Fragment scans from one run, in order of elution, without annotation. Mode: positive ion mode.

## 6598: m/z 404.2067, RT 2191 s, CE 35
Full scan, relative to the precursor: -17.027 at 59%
(195.162 35%)
(222.166 8%)
(243.169 24%)
(254.191 11%)
(358.774 10%)
(360.090 18%)
(361.080 13%)
(371.146 9%)
(373.224 7%)
(379.246 28%)
(385.944 84%)
(386.722 100%)
(389.178 22%)
(395.269 18%)
(396.414 34%)

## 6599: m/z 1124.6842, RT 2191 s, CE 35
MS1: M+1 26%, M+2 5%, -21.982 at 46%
(863.580 2%)
(994.582 8%)
(995.635 6%)
(1037.630 3%)
(1038.608 4%)
(1065.692 100%)
(1066.613 86%)
(1095.599 3%)
(1096.734 3%)
(1105.624 22%)
(1106.642 21%)

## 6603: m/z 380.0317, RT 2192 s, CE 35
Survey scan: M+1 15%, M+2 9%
(311.950 100%)

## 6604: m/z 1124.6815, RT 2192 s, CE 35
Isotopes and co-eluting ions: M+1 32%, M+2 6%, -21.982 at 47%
(994.602 7%)
(995.589 7%)
(1037.644 3%)
(1038.616 4%)
(1065.636 70%)
(1066.634 100%)
(1095.638 2%)
(1096.700 3%)
(1105.653 15%)
(1106.641 26%)

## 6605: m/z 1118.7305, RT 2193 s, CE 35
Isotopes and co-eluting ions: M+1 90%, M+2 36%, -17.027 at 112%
(549.102 36%)
(794.329 100%)
(817.259 68%)
(956.169 47%)
(962.838 83%)
(1064.243 20%)

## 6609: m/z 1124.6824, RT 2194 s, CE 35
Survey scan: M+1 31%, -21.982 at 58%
(863.450 3%)
(994.552 8%)
(995.611 7%)
(1037.601 4%)
(1038.603 4%)
(1065.699 100%)
(1066.631 93%)
(1095.664 3%)
(1096.731 3%)
(1105.633 23%)
(1106.647 25%)

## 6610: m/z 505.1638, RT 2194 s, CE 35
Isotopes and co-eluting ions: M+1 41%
(149.166 19%)
(151.168 14%)
(193.133 9%)
(195.200 16%)
(207.085 20%)
(219.916 23%)
(250.947 3%)
(253.268 64%)
(281.290 6%)
(294.264 4%)
(329.160 18%)
(349.401 4%)
(362.299 11%)
(375.353 28%)
(375.988 19%)
(387.447 3%)
(394.241 9%)
(410.174 24%)
(445.409 22%)
(458.877 10%)
(459.533 3%)
(461.479 11%)
(473.294 31%)
(474.244 48%)
(486.553 17%)
(487.483 100%)
(500.943 5%)

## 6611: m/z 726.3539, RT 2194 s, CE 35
(288.199 7%)
(300.922 10%)
(316.379 12%)
(330.311 11%)
(333.219 44%)
(333.992 11%)
(342.333 12%)
(343.311 9%)
(354.210 30%)
(371.395 16%)
(379.229 11%)
(389.353 15%)
(404.140 14%)
(445.669 24%)
(473.222 13%)
(474.046 10%)
(488.105 9%)
(501.416 6%)
(553.357 14%)
(564.451 7%)
(596.302 53%)
(597.334 13%)
(609.319 18%)
(613.573 95%)
(614.451 71%)
(627.455 100%)
(628.362 29%)
(650.805 13%)
(655.749 11%)
(667.317 6%)
(688.917 13%)
(690.632 21%)
(694.506 12%)
(707.154 44%)
(708.450 65%)
(710.286 17%)

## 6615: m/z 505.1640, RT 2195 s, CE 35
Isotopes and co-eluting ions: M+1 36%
(162.049 10%)
(167.098 8%)
(229.017 10%)
(231.175 6%)
(249.057 6%)
(253.210 100%)
(271.045 7%)
(277.213 5%)
(291.135 7%)
(337.143 10%)
(345.343 3%)
(352.143 10%)
(357.126 11%)
(360.315 6%)
(406.696 12%)
(435.496 4%)
(448.520 4%)
(459.445 20%)
(462.022 6%)
(470.338 3%)
(477.561 18%)
(487.112 49%)
(488.143 16%)
(489.373 12%)

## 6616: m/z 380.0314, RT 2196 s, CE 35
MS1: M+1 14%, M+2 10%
(311.967 100%)

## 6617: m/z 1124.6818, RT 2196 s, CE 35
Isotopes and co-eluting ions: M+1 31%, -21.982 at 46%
(863.352 2%)
(864.463 2%)
(994.560 3%)
(995.693 8%)
(1037.654 2%)
(1038.552 3%)
(1065.583 42%)
(1066.587 100%)
(1096.615 4%)
(1105.735 12%)
(1106.654 23%)

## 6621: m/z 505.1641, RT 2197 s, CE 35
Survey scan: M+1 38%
(204.201 16%)
(221.049 22%)
(249.194 33%)
(253.063 46%)
(260.097 25%)
(277.206 24%)
(283.211 10%)
(316.041 11%)
(332.122 14%)
(339.159 7%)
(357.238 6%)
(378.187 6%)
(381.431 46%)
(389.081 22%)
(435.108 16%)
(441.126 100%)
(445.934 41%)
(463.852 15%)
(477.203 39%)
(477.906 17%)
(487.314 8%)

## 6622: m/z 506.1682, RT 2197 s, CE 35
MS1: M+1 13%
(193.018 5%)
(249.119 3%)
(250.062 3%)
(253.075 80%)
(254.052 100%)
(254.720 6%)
(277.207 3%)
(323.756 8%)
(325.049 2%)
(350.767 3%)
(382.068 3%)
(424.365 4%)
(435.094 2%)
(451.295 5%)
(461.259 4%)
(463.330 11%)
(488.227 6%)
(490.097 2%)

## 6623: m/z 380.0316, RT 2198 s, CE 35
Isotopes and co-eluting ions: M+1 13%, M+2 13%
(311.960 100%)

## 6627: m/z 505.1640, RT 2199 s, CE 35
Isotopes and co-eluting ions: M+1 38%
(199.131 8%)
(201.106 35%)
(248.307 26%)
(252.229 8%)
(271.304 38%)
(319.228 24%)
(327.339 35%)
(343.213 14%)
(357.147 24%)
(367.138 18%)
(403.062 13%)
(421.476 11%)
(431.296 7%)
(433.031 9%)
(446.238 37%)
(447.280 7%)
(459.054 16%)
(463.059 57%)
(478.724 17%)
(485.243 8%)
(487.345 100%)
(488.215 32%)
(488.963 8%)

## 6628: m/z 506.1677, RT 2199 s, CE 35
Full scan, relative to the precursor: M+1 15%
(253.095 100%)
(254.046 80%)
(487.203 4%)
(488.191 3%)

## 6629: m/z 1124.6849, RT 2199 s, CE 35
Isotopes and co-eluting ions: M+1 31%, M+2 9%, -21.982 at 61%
(898.540 2%)
(994.539 7%)
(995.661 5%)
(1037.536 2%)
(1038.572 5%)
(1065.663 90%)
(1066.599 100%)
(1095.619 4%)
(1096.741 4%)
(1105.604 20%)
(1106.628 25%)

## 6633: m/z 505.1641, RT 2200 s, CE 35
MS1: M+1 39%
(159.118 12%)
(222.021 34%)
(223.062 8%)
(253.283 10%)
(259.205 23%)
(293.154 6%)
(295.344 18%)
(323.362 15%)
(337.729 17%)
(351.400 13%)
(352.023 18%)
(404.970 14%)
(430.467 5%)
(437.939 51%)
(485.888 7%)
(487.421 100%)

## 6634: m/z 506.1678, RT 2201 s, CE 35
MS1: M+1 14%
(253.157 92%)
(254.096 100%)

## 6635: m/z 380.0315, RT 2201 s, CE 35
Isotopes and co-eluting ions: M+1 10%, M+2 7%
(311.921 100%)

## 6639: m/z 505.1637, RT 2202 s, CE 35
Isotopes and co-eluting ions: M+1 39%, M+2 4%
(150.888 7%)
(184.886 19%)
(212.177 20%)
(253.283 52%)
(275.263 23%)
(277.211 14%)
(277.816 10%)
(278.988 11%)
(283.109 46%)
(291.318 16%)
(339.120 6%)
(344.886 10%)
(379.132 13%)
(389.230 11%)
(390.336 21%)
(393.168 13%)
(433.866 31%)
(441.161 8%)
(451.532 31%)
(459.347 53%)
(463.973 5%)
(468.788 12%)
(477.142 21%)
(485.282 16%)
(487.174 100%)
(488.322 7%)
(489.050 13%)
(490.295 62%)

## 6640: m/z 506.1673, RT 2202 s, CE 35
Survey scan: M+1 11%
(253.143 100%)
(254.227 77%)
(408.073 2%)
(438.127 2%)
(467.448 3%)
(487.738 4%)

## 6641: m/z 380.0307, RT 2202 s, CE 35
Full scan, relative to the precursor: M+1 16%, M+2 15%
(311.945 100%)

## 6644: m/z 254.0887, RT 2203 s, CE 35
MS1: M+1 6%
(103.080 13%)
(104.145 8%)
(123.115 5%)
(129.046 18%)
(149.134 2%)
(151.073 90%)
(152.106 100%)
(153.024 8%)
(168.197 2%)
(170.126 4%)
(172.110 5%)
(183.123 6%)
(184.126 11%)
(186.897 9%)
(195.085 11%)
(198.082 17%)
(199.247 2%)
(208.081 4%)
(211.113 7%)
(226.184 13%)
(238.957 48%)
(239.963 20%)

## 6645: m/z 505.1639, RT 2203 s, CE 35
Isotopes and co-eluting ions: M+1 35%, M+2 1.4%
(193.170 61%)
(209.109 13%)
(245.137 14%)
(253.238 90%)
(290.908 63%)
(305.051 39%)
(307.909 74%)
(313.282 21%)
(327.255 29%)
(331.239 27%)
(337.024 22%)
(343.915 42%)
(371.408 27%)
(374.975 51%)
(388.966 72%)
(401.965 77%)
(410.919 38%)
(423.975 55%)
(425.174 39%)
(432.474 35%)
(440.888 72%)
(447.386 21%)
(449.041 36%)
(461.340 35%)
(486.528 81%)
(487.255 100%)
(488.797 29%)

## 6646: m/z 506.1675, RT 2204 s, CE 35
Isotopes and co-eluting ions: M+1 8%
(169.210 4%)
(228.107 4%)
(235.129 7%)
(249.220 9%)
(253.132 83%)
(254.282 100%)
(277.341 7%)
(281.947 10%)
(289.996 4%)
(310.297 17%)
(333.034 5%)
(342.102 9%)
(346.690 9%)
(348.023 3%)
(351.279 2%)
(363.874 12%)
(394.311 4%)
(401.308 9%)
(434.695 6%)
(439.902 10%)
(443.469 18%)
(447.202 13%)
(460.433 4%)
(474.376 6%)
(478.795 10%)
(486.674 10%)
(488.279 16%)
(489.238 3%)
(490.183 16%)
(494.331 5%)

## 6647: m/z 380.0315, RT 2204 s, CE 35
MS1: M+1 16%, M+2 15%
(311.884 100%)

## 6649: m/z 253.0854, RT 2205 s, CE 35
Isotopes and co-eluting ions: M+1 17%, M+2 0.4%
(129.055 4%)
(151.050 100%)
(152.009 5%)
(183.023 2%)
(185.218 5%)
(197.108 5%)
(206.889 2%)
(225.011 3%)
(238.214 22%)

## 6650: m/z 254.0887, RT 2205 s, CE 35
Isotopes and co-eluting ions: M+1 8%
(130.070 5%)
(151.072 100%)
(152.128 60%)
(153.048 4%)
(169.214 2%)
(170.132 2%)
(198.223 5%)
(219.172 4%)
(226.234 19%)
(239.110 27%)
(240.168 6%)

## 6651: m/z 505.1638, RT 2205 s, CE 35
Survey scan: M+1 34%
(162.108 12%)
(210.227 7%)
(223.255 27%)
(239.173 24%)
(251.782 10%)
(253.111 100%)
(283.334 6%)
(309.343 4%)
(329.203 4%)
(340.273 12%)
(351.364 3%)
(392.045 10%)
(392.854 13%)
(409.085 7%)
(416.851 3%)
(419.212 4%)
(435.463 6%)
(443.212 8%)
(469.427 4%)
(475.131 3%)
(481.516 2%)
(487.099 33%)
(487.764 2%)
(495.865 3%)
(496.702 11%)

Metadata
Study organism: Brassica oleracea var. capitata
Mass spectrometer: LTQ-FT (Thermo Fisher Scientific)
This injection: cultivar: Hatukoi; tissue: leaf; organism: Brassica oleracea var. capitata
Data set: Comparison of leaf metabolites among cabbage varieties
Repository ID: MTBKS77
